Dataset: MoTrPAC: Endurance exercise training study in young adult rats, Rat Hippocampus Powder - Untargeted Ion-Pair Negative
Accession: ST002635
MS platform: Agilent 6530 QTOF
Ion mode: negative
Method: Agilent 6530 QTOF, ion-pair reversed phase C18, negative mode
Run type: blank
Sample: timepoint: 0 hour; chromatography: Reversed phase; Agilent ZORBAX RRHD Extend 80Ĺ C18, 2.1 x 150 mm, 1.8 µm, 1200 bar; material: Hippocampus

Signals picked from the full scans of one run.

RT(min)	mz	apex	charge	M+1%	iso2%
14.24	1173.019	2.2e3	1	73	-
14.24	1131.028	2.2e3	-	-	-
14.24	1193.011	2.1e3	-	-	-
14.24	1071.001	2.0e3	-	-	-
14.24	1032.019	1.8e3	-	-	-
14.25	741.788	4.9e3	-	-	-
14.25	467.271	4.0e3	-	-	-
14.25	1179.024	2.2e3	-	-	-
14.25	1096.016	2.0e3	-	-	-
14.25	1065.007	1.9e3	-	-	-
14.25	327.188	1.8e3	-	-	-
14.25	1149.020	1.8e3	-	-	-
14.25	1164.029	1.8e3	-	-	-
14.27	1166.661	5.6e3	-	-	-
14.27	996.712	5.6e3	1	13	12
14.27	1122.983	3.1e3	-	-	-
14.27	391.276	2.7e3	-	-	-
14.27	1126.025	2.0e3	1	82	-
14.27	868.034	1.9e3	-	-	-
14.27	1147.010	1.8e3	-	-	-
14.29	911.737	5.2e3	-	-	-
14.29	1171.013	2.1e3	-	-	-
14.29	1131.008	2.0e3	-	-	-
14.29	1049.004	1.9e3	-	-	-
14.29	1137.011	1.9e3	-	-	-
14.29	1135.012	1.8e3	-	-	-
14.29	1070.023	1.8e3	-	-	-
14.30	470.247	1.5e4	1	38	15
14.30	1081.687	6.2e3	-	-	-
14.30	1038.000	3.2e3	1	55	-
14.30	1196.030	2.2e3	-	-	-
14.30	1167.017	2.0e3	-	-	-
14.30	1124.033	1.9e3	-	-	-
14.30	1051.001	1.8e3	-	-	-
14.32	979.988	1.7e4	-	-	-
14.32	146.962	9.6e3	-	-	-
14.32	544.263	2.5e3	-	-	-
14.32	1191.009	2.0e3	-	-	-
14.32	1169.021	1.9e3	-	-	-
14.32	1140.029	1.9e3	-	-	-
14.32	1186.031	1.9e3	-	-	-
14.32	1114.017	1.8e3	-	-	-
14.34	1151.028	1.9e3	-	-	-
14.35	265.148	4.2e3	-	-	-
14.35	1102.046	2.0e3	-	-	-
14.35	1152.057	2.0e3	-	-	-
14.37	980.990	4.2e3	-	-	-
14.37	1168.015	2.2e3	-	-	-
14.37	1183.015	1.9e3	-	-	-
14.39	1040.012	2.4e3	-	-	-
14.39	1074.018	2.2e3	-	-	-
14.39	1144.025	2.2e3	-	-	-
14.39	998.016	1.9e3	-	-	-
14.39	1120.018	1.9e3	-	-	-
14.39	1166.024	1.9e3	-	-	-
14.39	1110.023	1.8e3	-	-	-
14.39	1092.033	1.8e3	-	-	-
14.40	1138.066	2.0e3	-	-	-
14.40	1178.066	2.0e3	-	-	-
14.40	1177.046	1.8e3	-	-	-
14.42	1062.010	1.9e3	-	-	-
14.42	1166.060	1.8e3	-	-	-
14.44	561.340	1.2e4	1	34	-
14.44	552.070	5.6e3	-	-	-
14.44	722.020	4.6e3	1	32	-
14.44	806.994	4.6e3	-	-	-
14.44	976.953	4.2e3	-	-	-
14.44	1146.906	2.5e3	-	-	-
14.44	1182.033	2.0e3	-	-	-
14.45	297.144	2.8e4	-	-	-
14.45	467.096	4.1e3	-	-	-
14.45	467.277	2.3e3	-	-	-
14.45	299.145	2.2e3	-	-	-
14.45	1152.022	1.8e3	-	-	-
14.47	503.367	3.4e3	-	-	-
14.47	544.264	2.7e3	-	-	-
14.47	1180.013	1.9e3	-	-	-
14.47	1116.016	1.8e3	-	-	-
14.49	486.862	2.7e3	-	-	-
14.49	1188.028	2.0e3	-	-	-
14.49	1176.022	1.8e3	-	-	-
14.50	326.184	1.0e4	-	-	-
14.50	1128.024	2.1e3	-	-	-
14.50	1198.032	2.0e3	-	-	-
14.50	1078.018	1.8e3	1	71	91
14.50	1108.012	1.8e3	-	-	-
14.50	1136.029	1.8e3	-	-	-
14.52	389.299	5.3e3	1	22	-
14.52	572.297	4.8e3	1	54	-
14.52	468.275	2.4e3	-	-	-
14.52	494.285	2.1e3	-	-	-
14.54	401.890	2.9e3	-	-	-
14.54	494.322	2.6e3	-	-	-
14.55	496.301	3.0e3	1	40	-
14.55	489.354	2.2e3	-	-	-
14.55	1098.012	2.1e3	1	49	-
14.57	1156.023	2.0e3	-	-	-
14.59	1190.049	1.8e3	-	-	-
14.62	572.313	3.9e3	-	-	-
14.62	624.349	2.3e3	-	-	-
14.62	901.262	2.1e3	-	-	-
14.64	311.169	8.7e4	1	20	6
14.64	575.373	2.6e4	1	38	-
14.64	361.187	7.3e3	1	28	-
14.64	737.060	2.4e3	1	43	-
14.67	396.147	1.8e4	1	22	8
14.67	481.124	1.2e4	1	21	10
14.67	566.101	1.1e4	1	22	11
14.67	651.078	1.0e4	1	24	14
14.67	301.166	7.2e3	-	-	-
14.67	906.011	6.5e3	1	29	-
14.67	393.172	6.3e3	1	23	-
14.67	645.326	5.8e3	1	59	23
14.67	990.990	5.4e3	-	-	-
14.67	815.281	5.2e3	1	43	-
14.67	1075.974	5.1e3	-	-	-
14.67	900.258	4.6e3	-	-	-
14.67	730.304	4.3e3	1	46	27
14.67	985.236	3.7e3	1	46	28
14.67	544.281	3.1e3	-	-	-
14.67	1070.214	2.8e3	1	63	-
14.67	475.174	2.6e3	-	-	-
14.67	1155.190	2.6e3	-	-	-
14.67	478.150	2.5e3	-	-	-
14.67	570.331	2.5e3	-	-	-
14.67	469.029	2.2e3	-	-	-
14.67	353.200	1.8e3	-	-	-
14.69	821.033	8.7e3	1	22	-
14.69	736.056	7.9e3	-	-	-
14.69	623.344	4.7e3	-	-	-
14.69	421.227	3.8e3	-	-	-
14.69	734.411	2.8e3	-	-	-
14.75	586.329	1.9e3	1	50	-
14.77	494.333	3.6e3	-	-	-
14.77	130.945	2.9e3	-	-	-
14.80	557.427	3.1e3	-	-	-
14.82	983.994	5.2e3	-	-	-
14.84	325.185	8.8e4	1	31	8
14.84	589.389	1.9e4	1	38	14
14.84	580.117	9.9e3	1	28	11
14.84	1089.984	4.5e3	-	-	-
14.84	843.314	3.6e3	-	-	-
14.84	411.166	3.5e3	-	-	-
14.84	673.359	3.1e3	1	45	22
14.84	651.377	3.0e3	1	47	23
14.85	495.140	1.1e4	1	29	12
14.85	293.179	4.5e3	-	-	-
14.85	758.336	3.0e3	1	48	29
14.85	492.165	2.1e3	1	45	-
14.85	557.384	1.9e3	-	-	-
14.87	920.027	6.4e3	1	27	16
14.87	407.188	5.5e3	1	29	13
14.89	750.072	8.3e3	1	30	-
14.90	410.162	1.5e4	-	-	-
14.90	665.095	1.1e4	1	24	11
14.90	835.050	7.9e3	1	31	17
14.90	1005.005	5.1e3	1	34	-
14.90	1174.960	4.0e3	-	-	-
14.90	928.289	3.2e3	1	40	22
14.90	1098.245	2.4e3	1	48	32
14.90	1013.268	2.4e3	1	67	32
14.92	554.302	2.3e3	-	-	-
14.94	496.314	4.7e3	-	-	-
14.94	524.277	2.6e3	-	-	-
14.97	494.298	3.6e3	1	43	-
14.99	602.347	3.6e3	1	32	-
14.99	500.280	3.4e3	1	36	-
15.00	605.321	5.5e3	1	32	-
15.02	718.417	1.8e4	1	47	14
15.02	655.422	6.6e3	1	56	17
15.02	476.279	4.0e3	1	30	-
15.02	660.348	2.0e3	1	42	-
15.04	581.321	2.3e4	1	40	11
15.04	578.346	1.4e4	1	39	-
15.04	424.178	6.2e3	1	33	-
15.04	836.253	4.8e3	1	33	-
15.04	921.232	3.3e3	1	29	-
15.04	751.276	2.8e3	1	38	-
15.04	497.316	2.3e3	1	49	-
15.05	339.200	3.2e4	1	21	6
15.05	666.300	5.8e3	1	24	-
15.05	594.134	4.1e3	1	28	-
15.05	764.087	3.0e3	-	-	-
15.05	679.110	2.9e3	1	39	-
15.05	1019.021	2.8e3	-	-	-
15.05	1006.208	2.7e3	1	50	-
15.05	1104.000	2.6e3	1	41	31
15.05	1091.187	2.0e3	1	48	-
15.05	337.207	1.9e3	-	-	-
15.07	603.405	6.0e3	1	39	15
15.07	509.155	4.2e3	1	26	-
15.07	849.065	3.3e3	-	-	-
15.09	934.042	2.2e3	-	-	-
15.14	573.422	2.6e3	1	44	-
15.14	493.339	2.2e3	-	-	-
15.15	381.232	2.3e3	-	-	-
15.24	607.338	4.5e3	1	34	-
15.24	604.361	2.0e3	1	28	-
15.25	544.328	1.1e4	1	39	-
15.25	481.331	3.1e3	1	28	-
